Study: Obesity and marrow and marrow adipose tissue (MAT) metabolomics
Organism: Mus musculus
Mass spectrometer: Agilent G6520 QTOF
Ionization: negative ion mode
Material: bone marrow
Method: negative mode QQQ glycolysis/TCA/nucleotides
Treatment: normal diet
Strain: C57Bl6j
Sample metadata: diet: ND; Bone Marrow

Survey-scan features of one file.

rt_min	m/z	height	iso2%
15.62	362.962	1.0e3	-
15.64	295.890	1.1e3	-
15.74	156.991	1.1e3	-
15.86	411.688	4.6e3	-
15.87	257.940	1.7e3	-
15.87	236.863	1.5e3	-
15.89	491.732	1.7e3	-
15.91	854.395	1.1e3	-
16.01	489.282	1.0e3	-
16.02	59.015	5.4e3	-
16.02	608.773	2.2e3	-
16.04	256.237	1.6e3	-
16.04	643.301	1.1e3	-
16.16	247.043	1.6e3	-
16.17	220.888	2.3e3	-
16.17	110.900	1.9e3	-
16.17	204.915	1.4e3	-
16.17	278.849	1.2e3	-
16.17	236.861	1.1e3	-
16.19	486.227	3.3e3	-
16.19	256.239	1.5e3	-
16.19	284.270	1.3e3	-
16.27	689.319	1.6e3	-
16.35	172.959	2.8e3	-
16.35	632.761	1.5e3	-
16.35	487.282	1.4e3	-
16.35	772.891	1.4e3	-
16.35	256.236	1.4e3	-
16.35	279.234	1.2e3	-
16.35	743.865	1.2e3	-
16.37	259.131	2.9e3	-
16.37	633.275	1.1e3	-
16.52	429.966	1.3e3	-
16.52	154.944	1.1e3	-
16.54	340.061	4.4e3	-
16.54	413.994	1.6e3	-
16.57	245.116	2.7e3	-
16.57	400.121	1.1e3	-
16.60	217.085	2.0e3	-
16.60	415.990	1.0e3	-
16.62	487.275	1.4e3	-
16.65	293.116	2.9e3	-
16.65	824.383	1.0e3	-
16.74	380.000	2.1e3	-
16.74	315.045	2.1e3	-
16.74	243.066	1.5e3	-
16.74	417.957	1.3e3	-
16.74	300.041	1.3e3	-
16.74	189.497	1.1e3	-
16.74	401.984	1.1e3	-
16.77	469.104	1.8e3	-
16.77	116.971	1.2e3	-
16.79	218.069	1.7e3	-
16.85	249.974	1.0e3	-
16.87	329.034	4.2e3	-
16.87	156.032	1.9e3	-
16.87	366.990	1.7e3	-
16.88	161.047	3.7e3	-
16.88	211.998	2.9e3	-
16.88	115.004	2.5e3	-
16.88	196.025	2.4e3	-
16.88	692.857	2.1e3	-
16.88	269.958	2.0e3	-
16.88	232.001	1.9e3	-
16.88	274.104	1.2e3	-
16.88	271.955	1.1e3	-
16.90	114.022	2.4e3	-
16.90	387.048	1.8e3	-
16.90	88.041	1.8e3	-
16.90	285.931	1.2e3	-
16.92	422.159	1.3e3	-
16.92	371.074	1.2e3	-
16.93	233.079	2.8e3	-
16.93	233.994	1.1e3	-
17.05	173.083	2.6e3	-
17.05	154.945	1.5e3	-
17.05	249.979	1.0e3	-
17.05	258.922	1.0e3	-
17.07	232.927	1.6e3	-
17.07	686.148	1.4e3	-
17.07	157.011	1.4e3	-
17.07	208.936	1.3e3	-
17.07	232.012	1.3e3	-
17.07	284.271	1.2e3	-
17.07	461.273	1.1e3	-
17.07	78.960	1.1e3	-
17.07	145.053	1.0e3	-
17.07	286.917	1.0e3	-
17.08	172.970	3.1e3	-
17.08	210.031	2.3e3	-
17.08	279.235	1.4e3	-
17.08	247.986	1.3e3	-
17.17	117.019	2.0e3	-
17.17	688.007	1.4e3	-
17.17	636.549	1.3e3	-
17.18	701.993	4.9e3	55
17.18	563.072	3.7e3	-
17.18	666.017	3.6e3	-
17.18	681.991	2.6e3	-
17.18	717.968	2.6e3	63
17.18	686.020	1.6e3	-
17.18	650.043	1.4e3	-
17.18	723.977	1.0e3	-
17.20	636.048	3.6e3	-
17.20	494.051	1.7e3	-
17.20	651.099	1.5e3	-
17.20	111.020	1.1e3	-
17.22	59.015	4.5e3	-
17.22	739.950	1.2e3	71
17.23	303.037	1.6e3	-
17.27	800.038	1.4e3	-
17.35	274.028	4.6e3	-
17.35	289.020	3.6e3	-
17.35	304.995	2.7e3	-
17.35	119.020	2.7e3	-
17.35	236.991	2.4e3	-
17.35	154.997	2.0e3	-
17.35	308.995	1.9e3	-
17.35	279.038	1.7e3	-
17.35	667.092	1.5e3	-
17.35	703.069	1.3e3	-
17.35	190.973	1.3e3	-
17.35	716.327	1.2e3	-
17.35	651.120	1.2e3	-
17.35	687.103	1.1e3	-
17.37	170.971	1.8e3	-
17.37	665.118	1.1e3	-
17.38	535.041	4.1e3	-
17.40	313.045	1.2e3	-
17.40	522.045	1.2e3	-
17.43	660.966	2.4e3	63
17.43	678.935	1.0e3	-
17.45	530.073	2.3e3	-
17.45	624.991	1.8e3	-
17.45	676.942	1.3e3	-
17.45	640.961	1.1e3	-
17.48	425.083	3.6e3	10
17.48	558.066	2.7e3	-
17.50	560.084	2.6e3	-
17.50	309.111	2.6e3	-
17.50	918.164	1.9e3	-
17.50	487.285	1.7e3	-
17.50	822.109	1.5e3	-
17.50	806.136	1.2e3	-
17.56	918.497	2.2e3	-
17.56	610.061	1.7e3	-
17.56	626.036	1.5e3	-
17.56	391.574	1.5e3	-
17.56	461.269	1.4e3	-
17.56	633.090	1.3e3	-
17.56	917.830	1.2e3	-
17.56	433.300	1.0e3	-
17.58	640.072	2.7e3	-
17.58	656.044	2.6e3	13
17.58	208.936	1.5e3	-
17.58	503.279	1.1e3	-
17.58	489.279	1.0e3	-
17.65	290.035	3.2e3	-
17.65	59.015	2.6e3	-
17.66	395.090	1.6e3	-
17.73	438.077	1.6e3	-
17.78	232.925	3.3e3	-
17.78	208.945	2.4e3	-
17.78	286.915	2.2e3	-
17.78	664.122	1.9e3	-
17.78	247.042	1.8e3	-
17.80	243.028	4.6e3	-
17.80	228.967	3.3e3	-
17.80	295.095	1.9e3	-
17.80	322.052	1.6e3	-
17.80	244.940	1.5e3	-
17.80	380.978	1.5e3	-
17.80	399.027	1.3e3	-
17.80	365.000	1.2e3	-
17.80	433.297	1.2e3	-
17.80	210.932	1.1e3	-
17.80	437.076	1.1e3	-
17.80	307.080	1.1e3	-
17.80	249.979	1.0e3	-
17.81	343.022	4.3e3	-
17.81	290.958	3.5e3	-
17.81	273.039	3.2e3	-
17.81	212.964	1.9e3	-
17.81	455.088	1.7e3	-
17.81	256.238	1.6e3	-
17.81	192.989	1.4e3	-
17.81	493.068	1.3e3	-
17.81	284.269	1.2e3	-
17.81	338.065	1.1e3	-
17.81	504.079	1.1e3	-
17.83	554.117	1.2e3	-
17.85	118.943	3.0e3	-
17.85	291.085	2.9e3	-
17.85	268.976	1.8e3	-
17.86	431.038	1.7e3	-
17.86	398.019	1.3e3	-
17.88	134.916	3.1e3	-
17.90	289.035	4.1e3	-
17.90	265.044	3.6e3	-
17.90	606.077	2.0e3	-
17.90	419.018	1.7e3	-
17.90	480.072	1.6e3	-
17.91	174.042	2.0e3	-
17.91	363.011	1.4e3	-
17.93	387.002	1.8e3	-
17.95	232.888	3.4e3	-
17.95	252.916	3.3e3	-
17.95	326.981	2.8e3	-
17.96	174.939	3.4e3	-
17.96	96.966	3.4e3	-
17.96	194.929	1.4e3	-
17.96	389.052	1.3e3	-
17.96	364.936	1.2e3	-
17.98	378.972	2.0e3	-
18.00	394.950	2.2e3	-
18.00	316.981	1.2e3	-
18.01	110.986	4.4e3	-
18.01	78.960	1.9e3	-
18.01	168.991	1.7e3	-
18.01	291.085	1.6e3	-
18.01	332.958	1.4e3	-
18.01	188.965	1.3e3	-
18.01	494.999	1.1e3	-
18.03	442.981	2.7e3	-
18.03	458.955	2.5e3	-
18.03	191.020	1.4e3	-
18.03	519.054	1.2e3	-
18.05	457.004	1.2e3	-
18.06	401.008	5.3e3	-
18.06	360.986	4.9e3	14
18.06	493.029	2.5e3	-
18.06	122.025	2.3e3	-
18.06	605.044	2.2e3	-
18.06	621.016	2.1e3	-
18.06	478.985	1.9e3	-
18.06	435.121	1.7e3	-
18.06	166.016	1.2e3	-
18.06	630.098	1.0e3	-
18.08	345.013	5.0e3	-
18.08	396.964	4.5e3	-
18.08	685.025	4.2e3	19
18.08	669.050	4.1e3	-
18.08	382.988	3.7e3	-
18.08	418.945	2.2e3	-
18.08	398.960	2.1e3	-
18.08	707.013	1.3e3	-
18.08	509.126	1.0e3	-
18.10	434.922	1.1e3	-
18.10	402.981	1.0e3	-
18.13	646.085	5.5e3	-
18.13	304.063	2.6e3	-
18.14	670.095	4.6e3	-
18.14	668.065	1.8e3	-
18.16	684.042	1.6e3	-
18.18	306.073	3.6e3	-
18.18	382.000	1.8e3	-
18.18	236.024	1.1e3	-
18.19	645.100	3.0e3	-
18.19	400.023	1.4e3	-
18.21	380.005	3.6e3	-
18.21	344.028	2.0e3	-
18.21	683.055	1.0e3	-
18.23	59.015	3.1e3	-
18.23	395.980	2.8e3	-
18.23	419.996	2.2e3	-
18.23	360.003	1.8e3	-
18.23	397.975	1.7e3	-
18.23	286.913	1.6e3	-
18.23	174.042	1.2e3	-
18.24	707.071	1.3e3	-
18.26	669.109	3.8e3	-
18.26	691.091	1.6e3	-
18.26	337.058	1.6e3	-
18.28	330.063	2.3e3	-
18.33	428.059	2.1e3	-
18.33	444.029	1.6e3	-
18.33	421.000	1.2e3	-
18.34	708.138	4.0e3	-
18.34	421.988	3.6e3	-
18.34	1079.539	2.8e3	-
18.34	211.002	2.7e3	-
18.34	502.011	2.4e3	-
18.34	324.035	2.4e3	-
18.34	516.057	2.2e3	-
18.34	719.355	2.1e3	-
18.34	134.048	2.0e3	-
18.34	360.075	1.8e3	-
18.34	444.022	1.8e3	-
18.34	121.030	1.8e3	-
18.34	441.974	1.7e3	-
18.34	165.020	1.6e3	-
18.34	753.066	1.4e3	-
18.34	789.033	1.2e3	63
18.34	450.037	1.2e3	-
18.34	653.129	1.2e3	-
18.34	692.079	1.1e3	-
18.34	481.983	1.1e3	-
18.34	746.089	1.0e3	-
18.36	958.210	3.2e3	27
18.36	1018.149	1.8e3	-
18.38	996.168	2.4e3	30
18.38	304.058	2.2e3	-
18.38	980.192	2.1e3	27
18.38	291.086	1.9e3	-
18.39	709.045	1.4e3	-
18.41	609.773	1.0e3	-
18.43	306.570	1.3e3	-
18.43	191.020	1.1e3	-
18.43	338.052	1.0e3	-
18.44	687.060	3.6e3	35
18.44	615.145	2.5e3	-
18.44	272.090	2.4e3	-
18.44	604.074	1.6e3	-
18.44	725.018	1.0e3	-
18.46	655.112	4.3e3	23
18.46	709.051	1.9e3	-
18.51	810.741	5.2e3	-
18.53	607.805	2.0e3	-
18.53	608.055	1.9e3	-
18.53	777.718	1.3e3	-
18.59	59.015	3.4e3	-
18.59	458.184	1.3e3	-
18.63	395.979	4.4e3	50
18.63	360.002	2.7e3	-
18.63	208.936	2.3e3	-
18.63	781.352	2.2e3	-
18.63	324.048	2.0e3	-
18.63	551.773	1.3e3	-
18.63	288.912	1.2e3	-
18.63	453.938	1.1e3	-
18.63	210.932	1.1e3	-
18.63	897.774	1.0e3	-
18.64	645.101	4.0e3	-
18.64	344.027	3.3e3	-
18.64	211.001	2.9e3	-
18.64	382.001	2.4e3	-
18.64	667.082	1.5e3	-
18.64	683.056	1.5e3	-
18.66	417.962	1.2e3	-
18.68	172.959	3.3e3	-
18.68	286.913	2.3e3	-
18.68	497.699	1.8e3	-
18.76	489.280	1.1e3	-
18.77	875.868	5.3e3	-
18.77	461.271	1.6e3	-
18.77	601.323	1.5e3	-
18.77	503.276	1.2e3	-
18.79	487.284	2.3e3	-
18.79	894.853	1.7e3	-
18.79	875.443	1.6e3	-
18.79	886.856	1.5e3	-
18.79	154.946	1.4e3	-
18.81	867.873	2.7e3	-
18.81	883.847	2.2e3	-
18.82	877.363	1.5e3	-
18.82	247.043	1.3e3	-
18.87	914.354	1.3e3	-
18.91	59.015	4.2e3	-
18.91	905.869	1.5e3	-
18.91	913.856	1.3e3	-
18.92	460.029	2.5e3	-
18.92	894.876	2.5e3	-
18.92	154.932	2.4e3	-
18.92	497.986	1.1e3	-
18.96	312.892	1.5e3	-
18.99	207.071	1.3e3	-
19.01	825.915	1.4e3	-
19.01	356.859	1.3e3	-
19.02	991.502	3.8e3	-
19.02	991.702	3.7e3	-
19.02	991.299	3.0e3	-
19.02	991.903	3.0e3	-
19.02	826.082	2.5e3	-
19.02	992.100	1.9e3	-
19.02	372.845	1.2e3	-
19.02	134.927	1.0e3	-
19.06	252.927	1.3e3	-
19.11	59.015	3.4e3	-
19.11	191.020	2.0e3	-
19.22	59.014	2.0e3	-
19.26	476.818	1.1e3	-
19.27	352.863	5.5e3	-
19.27	452.808	4.3e3	-
19.27	436.829	4.0e3	-
19.27	214.893	3.3e3	-
19.27	296.883	3.0e3	-
19.27	434.865	3.0e3	-
19.27	466.814	2.9e3	-
19.27	78.960	2.6e3	-
19.27	570.800	2.4e3	-
19.27	356.862	2.3e3	-
19.27	572.764	2.3e3	-
19.27	586.773	2.3e3	-
19.27	252.925	1.8e3	-
19.27	474.811	1.8e3	-
19.27	156.934	1.7e3	-
19.27	548.818	1.3e3	-
19.27	284.268	1.2e3	-
19.27	316.879	1.2e3	-
19.27	118.953	1.2e3	-
